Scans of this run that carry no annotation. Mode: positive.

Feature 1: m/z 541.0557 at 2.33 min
[108.0444   0.17, 116.0277   0.03, 156.0114   1.00, 157.0151   0.04, 271.0318   0.72, 272.0354   0.05]

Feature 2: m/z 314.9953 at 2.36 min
[105.0334   0.04, 108.0444   0.24, 114.1242   0.02, 116.0277   0.07, 119.0442   0.03, 122.8378   0.02, 123.0805   0.04, 138.0211   0.03, 145.1828   0.02, 149.0598   0.30, 156.0114   1.00, 223.0699   0.03, 271.0318   0.82, 273.0276   0.04, 304.7952   0.02, 314.9956   0.32]

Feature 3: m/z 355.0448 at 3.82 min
[123.0803   0.09, 185.0807   0.05, 210.9057   0.05, 258.1469   0.05, 303.7921   0.05, 311.0809   0.19, 355.0450   1.00]

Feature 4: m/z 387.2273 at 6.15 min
[268.0969   1.00, 269.1003   0.09, 286.1075   0.47, 287.1109   0.04, 314.1388   0.18, 315.1422   0.02]

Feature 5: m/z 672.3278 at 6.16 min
[268.0967   1.00, 269.1001   0.09, 286.1073   0.38, 287.1107   0.03, 314.1386   0.38, 315.1419   0.04]

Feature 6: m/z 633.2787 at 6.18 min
[292.1156   0.11, 319.1465   0.04, 320.1470   1.00, 321.1504   0.11, 338.1575   0.06, 361.1737   0.07]

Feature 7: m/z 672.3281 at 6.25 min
[268.0968   1.00, 269.1002   0.08, 286.1074   0.39, 287.1108   0.03, 314.1387   0.34, 315.1421   0.04]

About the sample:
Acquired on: Q Exactive
Study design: Primary mouse neuronal cultures were fractionated by C18 reversed-phase chromatography and the collected fractions analysed by untargeted LC-MS/MS.
Sample: run type: pooled QC; method: Q Exactive, C18 reverse phase, ESI positive, data-dependent MS/MS
Data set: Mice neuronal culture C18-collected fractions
